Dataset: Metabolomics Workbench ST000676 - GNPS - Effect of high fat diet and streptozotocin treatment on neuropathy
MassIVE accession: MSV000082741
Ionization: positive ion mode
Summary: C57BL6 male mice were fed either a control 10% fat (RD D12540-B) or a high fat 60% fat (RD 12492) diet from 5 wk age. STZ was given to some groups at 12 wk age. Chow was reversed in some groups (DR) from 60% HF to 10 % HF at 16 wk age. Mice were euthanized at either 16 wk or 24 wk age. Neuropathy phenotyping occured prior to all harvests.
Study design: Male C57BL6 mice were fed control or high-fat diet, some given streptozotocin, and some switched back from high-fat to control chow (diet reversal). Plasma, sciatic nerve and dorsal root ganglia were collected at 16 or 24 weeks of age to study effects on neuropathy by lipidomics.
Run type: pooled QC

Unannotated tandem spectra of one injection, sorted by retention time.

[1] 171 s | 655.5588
59.0618=2
526.1846=5
581.2477=5
582.2424=33
638.3104=100
655.5641=29

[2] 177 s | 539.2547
107.0491=2
115.0546=1
117.0690=1
131.0521=1
131.0846=2
133.0632=1
141.0721=1
145.0628=1
159.0799=19
175.0165=3
184.0731=5
185.0788=1
231.0769=4
253.1220=3
483.1876=7
521.3719=3
521.4303=1
522.4226=1
539.2541=100

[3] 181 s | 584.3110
107.0502=5
159.0796=18
219.1744=2
220.1796=9
231.0709=7
253.1177=2
277.2257=12
301.1527=13
373.0919=7
381.1701=7
483.1976=8
483.2146=16
525.3226=3
539.2537=60
584.3098=100

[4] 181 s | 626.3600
88.1114=15
167.0680=5
433.3693=24
433.4118=2
563.3622=1
566.2972=2
591.4657=2
609.3486=1
609.3962=20
609.4211=4
626.3607=100

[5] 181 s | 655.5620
59.0622=9
219.1744=3
526.1783=6
581.2373=4
581.2554=3
582.2450=27
620.2819=4
638.3124=88
655.5612=100

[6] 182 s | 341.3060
59.0619=57
152.0624=54
153.0641=16
165.0768=45
185.1513=6
228.0915=33
229.0333=38
239.2417=27
265.0682=43
281.2452=15
281.2625=59
296.3063=26
301.1395=46
323.2275=28
341.3100=100

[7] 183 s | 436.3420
85.1013=2
113.1323=26
117.0670=12
133.0883=6
149.0231=100
167.0375=21
217.0534=8
228.9991=18
261.0519=7
377.1257=68
383.3293=11
391.2698=32
391.2883=69
391.3276=16
395.3080=5
401.3318=92
419.3544=28

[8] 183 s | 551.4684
119.0814=4
417.3452=4
515.4461=7
533.4547=97
534.2827=33
549.6775=10
551.4620=100

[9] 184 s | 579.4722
301.0730=2
301.1407=100
534.2838=4
561.4790=7
561.5048=2

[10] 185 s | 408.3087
81.0188=8
94.0246=7
149.0224=44
150.0875=6
164.0998=5
164.1159=3
167.0350=6
178.1223=16
192.1229=3
192.1424=6
195.1270=11
206.1500=11
220.1616=10
221.1742=90
249.1682=6
250.1761=100
261.1450=5
266.1737=42
279.1627=7
294.1744=6
362.2946=6
362.3087=16
391.1650=4
391.2866=44
391.3199=3
391.3412=7
391.3492=7
406.2888=32

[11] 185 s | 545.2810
165.0312=5
183.0407=13
229.0007=32
361.0870=2
379.1086=10
435.1685=100
545.2762=44

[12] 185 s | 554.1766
207.0264=10
223.0640=24
266.9952=11
281.0476=25
341.0160=5
355.0661=68
371.1023=100
419.1975=4
420.1772=4
420.1945=9
519.1464=6
519.1656=4
537.1504=17
552.5292=6
554.1697=27

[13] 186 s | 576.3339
119.0854=21
133.0645=5
206.0870=2
235.1520=4
243.1046=2
263.1271=9
307.1200=5
397.1975=11
411.1683=3
531.2715=100
558.4457=2
576.3284=63

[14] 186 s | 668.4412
59.0630=7
59.0757=2
302.1399=1
309.2158=1
323.2259=2
389.3568=3
390.2862=1
595.2582=2
615.4945=2
633.5105=2
650.4106=3
651.2964=2
651.3258=11
651.5287=2
668.4397=100

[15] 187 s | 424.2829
96.9977=2
237.1503=20
239.1501=9
266.1476=10
323.2276=100
341.2434=2
364.2462=5
383.2322=2
383.2509=6
383.2758=6
389.3461=4
407.3534=7
407.3695=3
424.2859=29

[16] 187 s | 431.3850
57.0730=2
81.0740=2
95.0877=4
153.0595=3
165.0924=3
173.1306=3
175.1506=2
211.1786=3
228.1952=1
228.2042=3
244.1823=2
244.1893=6
244.2066=4
312.2952=14
312.3184=5
386.3275=5
413.3207=12
413.3508=7
431.3847=100

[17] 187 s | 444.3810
59.0615=32
177.1653=1
179.1376=1
199.1671=1
249.2252=1
309.2108=2
310.2108=7
310.2201=2
323.2248=6
324.2302=23
363.3518=1
381.3732=3
384.2553=10
391.3718=3
399.2644=2
408.3979=5
409.3261=1
409.3765=2
427.3609=5
444.3805=100

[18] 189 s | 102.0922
60.0463=100
60.0824=18
102.0911=89

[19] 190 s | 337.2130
59.0620=100
279.0764=3
279.0984=17
337.2162=30

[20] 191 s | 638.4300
59.0618=12
393.0922=1
526.1853=1
578.3927=1
578.4250=1
582.2215=1
582.2478=1
582.2708=1
585.4729=1
593.3548=1
593.3678=1
621.2842=1
621.3112=1
636.2972=1
636.3657=1
638.4274=100

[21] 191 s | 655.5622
59.0614=5
393.0758=3
394.0926=2
526.1590=2
526.1923=5
581.2366=4
582.2498=28
637.3348=9
638.3106=100
655.5619=61

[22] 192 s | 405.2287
173.1300=2
293.2462=6
323.2246=100
327.2926=8
341.2346=5
345.2221=22
364.2553=11
405.2292=72

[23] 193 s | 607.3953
165.0935=5
279.1642=3
301.1432=49
323.2260=100
329.2417=13
329.2559=6
431.3848=19
431.4128=2
488.3003=4
547.2429=6
572.4329=4

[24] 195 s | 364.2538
57.0718=3
71.0885=2
85.1022=2
95.0857=2
97.1038=3
99.1101=2
253.2418=2
254.2526=8
255.2600=15
272.2717=2
273.2693=4
323.2260=84
327.2930=9
328.2928=10
329.1977=3
329.2569=3
329.2947=100
341.2267=3
346.3003=7
347.3070=87

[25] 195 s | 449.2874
59.0620=32
104.9933=11
315.2210=8
367.2823=100
389.2649=27
393.0581=3
449.2849=38

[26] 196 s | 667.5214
309.2085=15
323.2246=12
383.2499=4
607.4949=8
665.4008=1
667.5193=100

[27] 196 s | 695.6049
329.2429=2
350.3025=3
351.3074=100
580.5375=33
635.4432=4
635.4700=5
695.6006=37

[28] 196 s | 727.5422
309.2082=9
323.2258=5
383.2494=6
443.2655=16
607.4989=8
667.5183=100
727.5399=17

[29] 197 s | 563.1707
104.1052=2
117.0090=6
184.0749=1
285.1691=2
335.1717=2
443.1702=3
503.1953=4
503.2151=5
503.3291=1
533.1639=13
563.1740=100

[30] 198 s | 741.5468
59.0652=6
184.0750=62
184.0873=16
185.0714=8
368.2845=15
397.2823=100
681.4131=30
681.5309=40
682.4775=20
682.4996=20
724.4747=21

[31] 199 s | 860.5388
184.0723=3
475.3141=1
516.2913=1
553.2609=2
554.2688=1
554.3669=2
646.3745=1
675.6271=4
677.4609=1
677.4819=4
677.5034=3
800.4759=2
801.4259=3
801.4692=12
802.5338=2
842.5768=8
860.5475=100

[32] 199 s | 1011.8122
309.2119=3
635.4888=4
653.5079=2
667.5177=81
727.4373=3
727.4650=12
727.5247=2
727.5666=2
951.6378=6
951.6736=2
951.7063=25
951.7373=22
952.6180=4
1011.8002=100

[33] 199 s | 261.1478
71.9498=5
79.0548=5
98.9771=100
99.9698=8
99.9807=48
139.9971=14
140.0070=7
141.0068=70
145.0989=6
158.9930=49
159.0354=23
160.0006=30
160.0377=40
177.0388=14
200.0588=25
200.9683=11
201.0193=8
201.0373=15
201.0619=6
201.0725=38
205.1263=8
243.1117=34
244.1174=21
244.1460=17

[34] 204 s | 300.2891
55.0608=5
81.0712=4
88.1145=5
89.0590=4
111.1157=5
121.0985=11
125.0985=7
130.9362=6
133.0792=7
133.0917=5
139.1162=6
149.1314=7
157.1186=9
167.1466=5
177.1623=5
186.9980=9
199.1769=6
209.1918=6
213.1829=5
239.9934=19
247.2411=23
265.1760=14
265.2151=6
265.2507=50
282.2693=14
283.1661=23
283.1948=6
283.2606=100

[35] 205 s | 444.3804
59.0638=21
59.0718=4
88.1145=2
95.0821=7
143.1006=3
185.1197=5
310.2118=2
324.2166=6
324.2367=12
381.3755=15
384.2391=7
395.3220=10
409.3472=3
409.3830=12
427.3668=4
444.3796=100

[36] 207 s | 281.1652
94.0373=2
121.0263=3
122.0347=4
123.0308=2
149.0235=43
150.0263=69
151.0277=100
205.0818=4
206.0858=9
207.0928=19
281.1661=19

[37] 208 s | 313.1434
69.0713=2
91.0559=81
149.0226=100
205.0850=37
229.1108=4
239.0729=3
257.2427=2
271.1647=4
295.2985=3
296.2080=3
313.1443=54

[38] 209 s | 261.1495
98.9763=80
140.9981=10
158.9965=44
159.0298=100
160.0350=45
177.0636=31
201.0050=33

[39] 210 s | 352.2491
74.0977=100
149.0234=5
352.2515=78

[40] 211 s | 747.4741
163.1101=3
177.0879=6
276.1018=11
294.1071=5
382.1364=3
438.1992=7
456.2094=3
506.1909=32
544.2443=6
562.2563=34
600.2832=3
600.3069=7
618.3179=100
645.2415=4
674.3609=15
674.3875=27
687.3851=2
730.4442=29
747.4694=62

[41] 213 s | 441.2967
59.0649=3
101.1107=2
123.1160=1
180.9914=2
221.0456=2
251.1278=1
274.8996=1
321.2098=6
323.2161=3
336.9893=2
343.2885=2
373.3028=2
380.8644=2
381.1239=6
381.1799=2
381.2625=3
381.2915=3
383.3122=16
405.3345=2
405.3814=2
406.3792=10
422.8897=2
423.3876=5
424.2622=2
424.3596=2
424.3892=5
424.4105=1
441.3018=100

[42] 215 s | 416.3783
69.0722=7
88.1152=33
98.1008=6
119.0823=26
119.0938=12
120.0891=26
125.0990=18
151.1439=6
156.1517=17
174.1551=15
239.2430=17
239.2490=5
247.2393=8
255.1963=3
283.2650=100
363.3625=12
367.2781=3
381.3115=16
381.3253=20
381.3448=36
381.3707=9
398.3723=3
399.2228=13
399.2869=6
399.3378=64

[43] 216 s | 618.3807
88.1124=16
119.0840=1
339.3492=1
340.3341=2
340.3465=1
413.2653=1
441.3291=1
455.3538=1
469.3562=1
531.2650=1
531.2869=1
559.1622=3
573.3141=3
583.4361=1
600.1586=1
600.4388=2
600.4766=1
601.3657=2
601.4880=1
616.4142=1
618.3770=100

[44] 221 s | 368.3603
59.0634=53
60.0453=2
88.0761=2
88.1131=80
89.0730=4
89.1155=31
90.1184=5
101.0594=6
102.0918=10
102.1300=2
112.0774=2
125.1309=3
278.0059=4
302.1479=5
310.3094=2
321.9985=2
323.1582=3
323.3156=7
323.3290=5
333.3095=8
351.2238=3
351.2541=3
351.3137=25
368.3618=100

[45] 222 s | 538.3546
104.1057=3
119.0871=12
135.0848=5
167.9922=4
177.0915=11
193.1601=4
223.0638=7
223.1741=7
235.1660=9
237.1897=7
253.1787=8
281.0520=12
327.2343=12
369.2425=3
385.3033=5
386.3013=18
387.2528=37
404.3132=9
434.0831=4
446.3620=3
480.2735=21
485.4070=4
503.4543=7
521.1224=6
521.3257=14
521.4167=8
521.4521=14
538.3596=100

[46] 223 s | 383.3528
81.0712=3
109.1016=24
127.1108=5
239.2344=2
301.1409=100
323.2281=7
365.3449=5

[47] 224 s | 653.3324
329.0943=5
352.9992=3
409.0674=3
413.2742=3
485.0952=3
523.2013=3
524.2084=10
541.1542=23
579.2575=3
580.2678=19
597.2203=53
635.3159=3
635.3383=2
636.3309=100

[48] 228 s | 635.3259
163.1101=1
215.1448=1
219.1756=2
223.0534=1
241.1952=1
271.2059=1
279.1139=2
305.0401=1
335.1686=1
357.1892=1
361.1017=1
411.0859=1
467.1440=4
523.2042=16
575.3157=1
575.3527=1
579.2650=17
618.4394=1
635.3284=100

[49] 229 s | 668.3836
353.1795=2
413.2673=3
595.2997=8
609.3934=6
651.3559=100
668.3883=30

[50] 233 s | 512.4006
89.0601=7
133.0629=7
133.0876=17
177.0910=28
323.3311=8
327.1995=88
361.3150=7
363.3274=14
377.3363=9
379.3551=41
381.3371=18
389.3438=11
403.3412=7
407.3614=18
417.3409=11
421.3671=100
430.2455=16
431.3564=22
433.3734=10
435.3547=8
449.3615=44
459.4469=9
467.3745=49
477.2249=13
477.3608=40
477.3849=10
477.4330=12
495.3697=99

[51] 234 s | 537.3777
59.0625=2
69.0348=3
81.0677=4
119.0837=3
125.1303=2
129.0539=12
146.1514=3
147.0646=7
239.2374=11
281.0608=5
282.0535=5
385.2965=90
403.3029=100
479.2903=5
504.1201=3
519.3604=4
519.4353=2
520.4456=9
